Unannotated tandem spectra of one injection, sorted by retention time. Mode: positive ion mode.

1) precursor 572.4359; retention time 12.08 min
{"mz": [45.0385, 71.0882, 89.0623, 133.0846, 515.1971, 555.3681, 555.3977, 555.4170, 572.4402],
 "abundance": [8, 3, 47, 7, 21, 22, 15, 51, 100]}

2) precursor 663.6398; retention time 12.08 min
{"mz": [100.1123, 119.0511, 364.3506, 381.3886, 495.2677, 551.3260, 645.6170, 645.6435, 646.5012, 663.6397],
 "abundance": [7, 4, 10, 83, 24, 36, 100, 20, 14, 26]}

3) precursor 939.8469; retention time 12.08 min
{"mz": [358.3150, 375.3413, 384.3228, 384.3360, 401.3505, 639.5826, 724.5708, 724.6093, 921.8201, 921.8563, 939.8407],
 "abundance": [16, 12, 7, 4, 19, 100, 18, 53, 7, 7, 71]}

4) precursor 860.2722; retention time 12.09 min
{"mz": [46.0681, 116.9659, 616.5668, 648.6472, 665.6516, 666.6350, 666.6686, 860.2635],
 "abundance": [13, 5, 23, 100, 71, 95, 36, 20]}

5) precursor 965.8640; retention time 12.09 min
{"mz": [384.3203, 401.3499, 620.6027, 646.6089, 646.6346, 647.6329, 664.6316, 665.5920, 920.8696, 929.8876, 947.8473, 947.8776, 961.8010, 961.8524, 965.8643],
 "abundance": [19, 19, 8, 5, 6, 14, 6, 89, 17, 4, 8, 7, 12, 13, 100]}

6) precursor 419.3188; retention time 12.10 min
{"mz": [46.0658, 71.0885, 83.0524, 85.1032, 111.0460, 129.0558, 130.0583, 149.0228, 149.0358, 183.1084, 201.1082, 202.1169, 276.2349, 402.2119],
 "abundance": [25, 32, 23, 15, 31, 28, 38, 86, 30, 34, 35, 35, 83, 100]}

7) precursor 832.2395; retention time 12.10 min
{"mz": [147.0663, 207.0312, 221.0849, 267.0009, 281.0515, 341.0205, 355.0719, 400.9877, 415.0379, 429.0905, 503.1083, 815.2198, 832.2399],
 "abundance": [4, 4, 15, 6, 28, 12, 68, 3, 8, 10, 9, 3, 100]}

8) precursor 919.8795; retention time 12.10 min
{"mz": [338.3452, 355.0681, 355.3697, 381.3829, 619.6125, 901.8840, 919.8713],
 "abundance": [5, 5, 9, 10, 99, 18, 100]}

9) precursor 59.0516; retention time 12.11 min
{"mz": [42.0111, 42.0202, 43.0203, 44.0261],
 "abundance": [5, 9, 100, 4]}

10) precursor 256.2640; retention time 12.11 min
{"mz": [45.0431, 57.0761, 74.0636, 89.0623, 133.0860, 239.1568],
 "abundance": [11, 45, 59, 100, 49, 53]}

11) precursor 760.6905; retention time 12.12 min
{"mz": [384.3245, 401.3511, 665.5947, 683.6093, 701.6087],
 "abundance": [37, 32, 100, 23, 52]}

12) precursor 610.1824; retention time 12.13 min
{"mz": [73.0505, 147.0649, 221.0856, 265.0225, 266.9996, 281.0512, 282.2812, 310.3087, 326.9734, 355.0684, 400.9814, 415.0403, 489.0692, 565.5754, 592.5657, 610.1796],
 "abundance": [8, 9, 25, 5, 49, 37, 5, 12, 17, 100, 5, 4, 13, 9, 8, 65]}

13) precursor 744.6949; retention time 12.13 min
{"mz": [384.3253, 386.3387, 401.3552, 403.3684, 667.6120, 681.5641, 685.6167, 699.5941, 744.6929],
 "abundance": [15, 35, 7, 9, 100, 4, 29, 4, 13]}

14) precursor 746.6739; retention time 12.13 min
{"mz": [384.3253, 386.3377, 401.3513, 665.5968, 683.6015, 701.6155, 746.6732],
 "abundance": [37, 4, 36, 100, 20, 54, 10]}

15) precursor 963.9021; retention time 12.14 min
{"mz": [381.3863, 627.6167, 645.5634, 645.6185, 646.6063, 663.6191, 663.6490, 927.8867, 945.8538, 945.8959, 945.9174, 963.8971],
 "abundance": [6, 4, 5, 89, 5, 6, 22, 8, 6, 11, 14, 100]}

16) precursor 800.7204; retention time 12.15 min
{"mz": [384.3254, 401.3525, 665.5975, 683.6083, 701.6132, 701.6539, 702.6058, 800.7103],
 "abundance": [41, 30, 100, 33, 44, 8, 5, 27]}

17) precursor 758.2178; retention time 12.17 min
{"mz": [74.0977, 122.0938, 122.1024, 207.0339, 221.0784, 266.9974, 281.0489, 341.0180, 355.0766, 384.3322, 401.3484, 414.3651, 415.0421, 665.6017, 665.6232, 667.6105, 667.6482, 695.6208, 695.6525, 739.5664, 739.6149, 758.2123],
 "abundance": [17, 5, 5, 6, 6, 9, 45, 28, 4, 30, 20, 11, 27, 36, 7, 44, 4, 7, 30, 63, 21, 100]}

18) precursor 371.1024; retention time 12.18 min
{"mz": [73.0486, 134.9764, 266.9997],
 "abundance": [100, 25, 70]}

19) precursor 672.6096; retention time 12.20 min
{"mz": [105.0692, 163.0739, 253.1215, 264.2689, 282.2801, 300.2761, 372.3193, 373.3338, 386.3411, 395.1894, 400.3459, 403.3712, 606.6017, 618.5292, 618.5723, 636.5847, 637.5667, 654.6008, 655.5986, 655.6258, 672.6068],
 "abundance": [8, 6, 6, 18, 44, 4, 29, 5, 43, 7, 5, 7, 12, 12, 19, 27, 9, 100, 56, 17, 87]}

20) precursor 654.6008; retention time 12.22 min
{"mz": [163.0733, 262.2520, 263.2337, 280.2633, 298.2742, 618.5811, 636.5861, 654.5976],
 "abundance": [5, 10, 4, 10, 6, 20, 100, 98]}

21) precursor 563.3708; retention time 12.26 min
{"mz": [94.0649, 111.0447, 155.0700, 156.0737, 173.0803, 174.0834, 195.0336, 202.1109, 255.1538, 276.2311, 282.2833, 297.1955, 318.2826, 345.1392, 346.1561, 360.3250, 381.2770, 381.2906, 411.1543, 546.2595, 563.3713],
 "abundance": [4, 5, 6, 3, 19, 9, 2, 2, 2, 42, 6, 2, 33, 7, 6, 56, 3, 3, 2, 56, 100]}

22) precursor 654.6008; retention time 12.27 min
{"mz": [262.2526, 280.2647, 298.2710, 356.3506, 618.5769, 636.5867, 654.5957],
 "abundance": [14, 13, 5, 4, 18, 100, 90]}

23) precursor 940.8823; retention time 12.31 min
{"mz": [358.3022, 358.3166, 375.3366, 384.3225, 386.3419, 401.3510, 402.3557, 403.3649, 639.5787, 640.5829, 665.5614, 666.6095, 667.6118, 923.8526],
 "abundance": [10, 5, 15, 21, 13, 24, 5, 13, 98, 21, 4, 20, 89, 100]}

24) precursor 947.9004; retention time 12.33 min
{"mz": [364.3663, 381.3866, 384.3233, 384.3455, 645.6047, 645.6315, 647.6046, 647.6398, 647.6639, 665.5882, 723.6017, 863.5150, 929.8994, 947.9106],
 "abundance": [5, 28, 1, 4, 7, 31, 3, 15, 5, 8, 3, 6, 12, 100]}

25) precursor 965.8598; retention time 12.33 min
{"mz": [384.3315, 401.3523, 646.6022, 646.6260, 646.6531, 647.6514, 665.5916, 665.6418, 929.8494, 947.8572, 947.8876, 947.9181, 961.7599, 961.8332, 965.8633],
 "abundance": [29, 23, 5, 10, 8, 24, 100, 14, 4, 15, 10, 5, 6, 34, 56]}

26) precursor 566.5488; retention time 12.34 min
{"mz": [62.0618, 107.0508, 116.9693, 121.0653, 147.0804, 163.0750, 195.0415, 237.1583, 277.1197, 282.2764, 295.1318, 300.2887, 300.3027, 309.3260, 310.3084, 311.2866, 328.3230],
 "abundance": [5, 5, 4, 7, 8, 13, 12, 7, 6, 100, 9, 19, 10, 5, 87, 7, 44]}

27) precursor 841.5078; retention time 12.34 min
{"mz": [286.9921, 395.1698, 563.5030, 615.4896, 723.5913, 725.6111, 841.5154],
 "abundance": [5, 11, 8, 100, 39, 4, 60]}

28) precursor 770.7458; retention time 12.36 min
{"mz": [86.0988, 102.1284, 381.3714, 385.3246, 401.3341, 401.3610, 645.6094, 666.5903, 666.6154, 711.6396, 735.6402, 770.7357],
 "abundance": [4, 82, 4, 19, 12, 16, 30, 20, 20, 31, 16, 100]}

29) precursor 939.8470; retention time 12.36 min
{"mz": [384.3252, 401.3509, 639.5759, 665.5910, 683.6039, 921.8141, 939.8513],
 "abundance": [28, 30, 7, 100, 12, 11, 79]}

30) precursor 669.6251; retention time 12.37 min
{"mz": [105.0695, 386.3378, 403.3681, 669.6185],
 "abundance": [12, 100, 29, 69]}

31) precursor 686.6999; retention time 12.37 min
{"mz": [105.0702, 386.3393, 387.3432, 403.3672, 668.6133, 669.6240, 670.6182],
 "abundance": [9, 97, 8, 41, 13, 100, 6]}

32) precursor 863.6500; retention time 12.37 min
{"mz": [116.9680, 195.0358, 386.3355, 669.6168, 723.5815, 723.5951, 863.6529],
 "abundance": [6, 100, 6, 4, 6, 8, 66]}

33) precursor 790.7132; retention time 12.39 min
{"mz": [122.0969, 384.3261, 386.3388, 401.3564, 403.3509, 630.5812, 665.5895, 665.6234, 669.6136, 669.6569, 683.5867, 701.5828, 701.6014, 701.6269, 701.6607, 705.6334],
 "abundance": [100, 18, 16, 15, 4, 13, 39, 16, 17, 8, 24, 5, 8, 28, 12, 15]}

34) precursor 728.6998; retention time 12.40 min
{"mz": [105.0694, 386.3396, 403.3667, 669.6206, 728.6945],
 "abundance": [5, 84, 35, 100, 64]}

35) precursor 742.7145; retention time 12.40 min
{"mz": [74.0975, 80.0476, 105.0730, 353.1376, 384.3224, 386.3416, 401.3435, 401.3604, 403.3704, 647.6276, 647.6509, 665.6061, 669.6215, 669.6690, 683.5953, 683.6588, 742.7209],
 "abundance": [44, 2, 4, 2, 3, 36, 3, 2, 3, 11, 6, 10, 10, 6, 3, 19, 100]}

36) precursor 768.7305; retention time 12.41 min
{"mz": [100.1127, 105.0693, 383.3939, 386.3405, 403.3670, 509.5184, 649.6617, 669.5764, 669.6265, 673.6459, 768.7332],
 "abundance": [17, 3, 9, 54, 27, 6, 4, 4, 68, 5, 100]}

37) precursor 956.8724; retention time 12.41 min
{"mz": [384.3262, 401.3468, 639.5792, 665.5931, 683.6059, 921.8300, 939.8362],
 "abundance": [12, 15, 5, 68, 8, 7, 100]}

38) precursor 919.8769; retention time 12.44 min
{"mz": [364.3566, 381.3862, 645.6213, 663.6409, 901.8623, 919.8687],
 "abundance": [5, 11, 84, 11, 13, 100]}

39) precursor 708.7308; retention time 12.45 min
{"mz": [366.3684, 383.3982, 645.6244, 649.6579, 650.6675, 691.6021],
 "abundance": [7, 21, 6, 100, 7, 36]}

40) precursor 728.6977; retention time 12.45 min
{"mz": [386.3419, 403.3681, 665.5952, 669.6250, 683.6329, 728.6964],
 "abundance": [83, 38, 5, 100, 4, 71]}

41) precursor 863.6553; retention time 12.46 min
{"mz": [116.9675, 195.0361, 723.5967, 863.6552],
 "abundance": [9, 100, 10, 78]}

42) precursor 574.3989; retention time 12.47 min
{"mz": [71.0860, 89.0622, 100.1103, 119.0466, 125.0940, 283.2672, 291.2229, 291.2361, 315.1830, 335.1177, 335.1396, 574.3948],
 "abundance": [6, 13, 97, 8, 16, 23, 36, 12, 37, 13, 25, 100]}

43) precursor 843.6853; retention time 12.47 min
{"mz": [195.0367, 383.3956, 649.6577, 723.5945, 723.6212, 843.6926],
 "abundance": [34, 12, 100, 12, 7, 28]}

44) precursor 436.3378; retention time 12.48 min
{"mz": [46.0667, 80.0522, 87.0439, 107.0529, 133.0620, 133.0702, 149.0576, 163.0782, 167.0369, 236.0756, 279.1754, 350.2491, 401.1679, 436.3354],
 "abundance": [26, 48, 100, 40, 18, 9, 19, 79, 30, 35, 39, 72, 15, 16]}

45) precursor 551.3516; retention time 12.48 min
{"mz": [107.0525, 163.0748, 195.0378],
 "abundance": [100, 93, 34]}

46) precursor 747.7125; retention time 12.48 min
{"mz": [384.3269, 385.3298, 401.3491, 402.3560, 666.6016, 684.6052, 702.6169],
 "abundance": [18, 25, 16, 19, 100, 24, 54]}

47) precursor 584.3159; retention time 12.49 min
{"mz": [73.0307, 89.0618, 121.0632, 133.0894, 163.0736, 175.0786, 181.0860, 207.0557, 343.1601],
 "abundance": [45, 82, 57, 60, 100, 92, 94, 50, 97]}

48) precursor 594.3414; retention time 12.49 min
{"mz": [60.0844, 71.0890, 214.2509, 236.2454, 264.2678, 310.3076, 310.3238, 327.3392, 413.2080, 535.4120, 558.5757, 576.5681, 594.3348],
 "abundance": [27, 12, 26, 50, 100, 77, 25, 7, 51, 33, 51, 100, 26]}

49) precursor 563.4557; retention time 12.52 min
{"mz": [112.0479, 155.0711, 156.0740, 173.0799, 174.0834, 182.1928, 255.1558, 276.2321, 276.2537, 282.2823, 318.2771, 339.2471, 346.1604, 360.3276, 381.2858, 381.2996, 546.2602, 563.4532],
 "abundance": [12, 29, 15, 17, 29, 5, 12, 54, 9, 30, 86, 17, 7, 100, 11, 14, 97, 88]}

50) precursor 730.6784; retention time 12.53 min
{"mz": [384.3258, 386.3433, 401.3516, 403.3692, 414.3693, 667.6151, 685.6204, 694.6187, 695.6483, 713.6506],
 "abundance": [27, 40, 16, 21, 5, 100, 31, 8, 10, 4]}

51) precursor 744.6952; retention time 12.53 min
{"mz": [384.3237, 386.3391, 401.3534, 403.3739, 667.6104, 685.6196, 744.6970],
 "abundance": [19, 37, 17, 11, 100, 31, 24]}

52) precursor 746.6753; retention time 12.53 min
{"mz": [355.3027, 384.3250, 401.3503, 665.5939, 683.6063, 701.6191, 746.6712],
 "abundance": [5, 34, 30, 100, 26, 58, 9]}

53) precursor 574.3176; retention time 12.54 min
{"mz": [100.1138, 121.0651, 149.0200, 205.0914, 516.2167, 529.3572],
 "abundance": [100, 39, 9, 31, 49, 49]}

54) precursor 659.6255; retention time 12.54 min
{"mz": [105.0695, 358.3082, 359.2941, 359.3147, 360.3033, 375.3354, 375.3544, 376.3398, 377.3411, 385.3299, 386.3435, 387.3462, 402.3517, 403.3463, 403.3729, 404.3615, 404.3816, 530.2040, 641.5646, 641.5854, 641.6127, 642.6032],
 "abundance": [6, 30, 5, 39, 8, 9, 6, 33, 15, 11, 40, 44, 4, 8, 9, 11, 13, 17, 14, 52, 5, 100]}

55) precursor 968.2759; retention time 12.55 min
{"mz": [80.0500, 386.3363, 401.3524, 402.3588, 403.3737, 639.5638, 665.6201, 666.6014, 667.5789, 667.6099, 668.6003, 668.6262, 724.6100, 950.8615, 951.9123, 968.2746],
 "abundance": [100, 12, 9, 12, 6, 5, 6, 20, 4, 31, 17, 11, 4, 10, 12, 5]}

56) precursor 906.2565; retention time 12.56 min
{"mz": [147.0649, 207.0335, 221.0846, 266.9983, 281.0493, 295.1040, 341.0167, 355.0702, 400.9896, 415.0368, 429.0871, 503.1060, 906.2582],
 "abundance": [3, 4, 11, 3, 13, 4, 14, 37, 2, 3, 45, 3, 100]}

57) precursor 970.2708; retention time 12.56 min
{"mz": [80.0500, 81.0554, 221.0881, 266.9906, 341.0183, 341.0382, 353.1436, 355.0754, 386.3262, 402.3618, 667.5953, 668.5956, 690.6176, 953.8833, 970.2723],
 "abundance": [100, 9, 5, 5, 10, 7, 8, 20, 6, 5, 17, 6, 6, 10, 13]}

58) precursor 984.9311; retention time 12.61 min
{"mz": [384.3243, 386.3404, 401.3510, 403.3665, 665.5942, 666.5981, 667.6094, 949.8658, 966.8609, 967.8748],
 "abundance": [13, 12, 14, 12, 9, 18, 89, 18, 5, 100]}

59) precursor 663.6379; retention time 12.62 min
{"mz": [100.1120, 364.3503, 364.3614, 381.3839, 439.2054, 495.2684, 551.3256, 607.3887, 645.6252, 663.6340],
 "abundance": [6, 6, 6, 43, 8, 5, 8, 8, 100, 33]}

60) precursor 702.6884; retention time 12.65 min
{"mz": [105.0691, 355.2995, 384.3232, 385.3278, 386.3404, 401.3509, 402.3538, 403.3675, 639.5796, 666.5963, 667.6098, 684.6066, 685.6186],
 "abundance": [5, 4, 32, 21, 34, 30, 26, 16, 4, 100, 77, 12, 22]}

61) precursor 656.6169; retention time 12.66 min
{"mz": [264.2704, 265.2498, 282.2786, 300.2920, 356.3509, 620.5937, 638.6039, 639.5766, 656.6129],
 "abundance": [10, 6, 26, 9, 4, 15, 100, 11, 73]}

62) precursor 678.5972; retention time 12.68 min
{"mz": [87.0456, 89.0630, 133.0883, 177.1098, 265.1656, 291.2379, 549.4847, 661.4530, 678.5960],
 "abundance": [1, 2, 1, 2, 2, 4, 3, 12, 100]}

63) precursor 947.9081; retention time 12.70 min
{"mz": [381.3818, 383.3971, 647.6417, 929.8942, 947.9030],
 "abundance": [6, 5, 81, 14, 100]}

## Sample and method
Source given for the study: unidentified soil organisms
Instrument: TripleTOF 5600
Study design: Untargeted metabolomics of soil samples was used to study how soil metabolites change under different nitrogen deposition conditions.
Material: soil
Method: positive mode, TripleTOF 5600
Title: Nitrogen deposition soil samples
MassIVE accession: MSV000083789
